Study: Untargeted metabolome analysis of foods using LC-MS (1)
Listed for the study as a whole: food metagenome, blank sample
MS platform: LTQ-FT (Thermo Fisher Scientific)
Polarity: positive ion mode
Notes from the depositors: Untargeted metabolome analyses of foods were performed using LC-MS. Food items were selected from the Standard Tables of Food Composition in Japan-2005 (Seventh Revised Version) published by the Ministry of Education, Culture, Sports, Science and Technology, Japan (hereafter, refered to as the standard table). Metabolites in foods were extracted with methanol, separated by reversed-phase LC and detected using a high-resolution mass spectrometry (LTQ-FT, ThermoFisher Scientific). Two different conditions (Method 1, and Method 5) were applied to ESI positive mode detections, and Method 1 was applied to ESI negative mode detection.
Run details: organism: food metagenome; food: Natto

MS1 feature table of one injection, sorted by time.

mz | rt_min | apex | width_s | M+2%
515.299 | 11.91 | 4.4e5 | 15 | -
373.219 | 11.91 | 4.2e5 | 23 | -
191.102 | 11.91 | 4.0e5 | 15 | -
517.299 | 11.91 | 3.0e5 | 31 | -
967.408 | 11.91 | 2.4e5 | 50 | -
789.200 | 11.91 | 2.3e5 | 31 | -
477.193 | 11.91 | 2.3e5 | 15 | -
317.217 | 11.91 | 2.1e5 | 31 | -
677.015 | 11.91 | 1.7e5 | 35 | -
518.221 | 11.97 | 4.5e5 | 23 | -
404.177 | 11.97 | 4.4e5 | 31 | -
389.237 | 11.97 | 3.7e5 | 15 | -
416.261 | 11.97 | 2.1e5 | 34 | -
290.134 | 11.97 | 2.1e5 | 15 | -
747.093 | 11.97 | 2.1e5 | 43 | -
516.971 | 11.97 | 1.6e5 | 57 | -
673.219 | 11.97 | 1.6e5 | 24 | -
563.831 | 11.97 | 1.5e5 | 111 | -
718.298 | 12.04 | 1.1e6 | 15 | -
258.145 | 12.04 | 9.6e5 | 11 | -
438.234 | 12.04 | 8.4e5 | 15 | -
781.267 | 12.04 | 6.3e5 | 15 | -
619.217 | 12.04 | 4.4e5 | 15 | -
604.246 | 12.04 | 3.7e5 | 15 | -
648.242 | 12.04 | 3.7e5 | 15 | -
448.202 | 12.04 | 3.5e5 | 11 | -
336.139 | 12.04 | 3.1e5 | 15 | -
531.203 | 12.04 | 2.8e5 | 11 | -
531.287 | 12.04 | 2.1e5 | 11 | -
345.223 | 12.04 | 1.7e5 | 15 | -
331.161 | 12.10 | 1.2e6 | 18 | -
503.281 | 12.10 | 6.3e5 | 19 | -
232.129 | 12.10 | 4.5e5 | 15 | -
544.281 | 12.10 | 4.3e5 | 15 | -
292.150 | 12.10 | 4.2e5 | 15 | -
315.166 | 12.10 | 4.2e5 | 15 | -
361.170 | 12.10 | 4.1e5 | 18 | -
591.266 | 12.10 | 3.1e5 | 11 | -
375.220 | 12.10 | 2.5e5 | 22 | -
433.204 | 12.10 | 2.4e5 | 15 | -
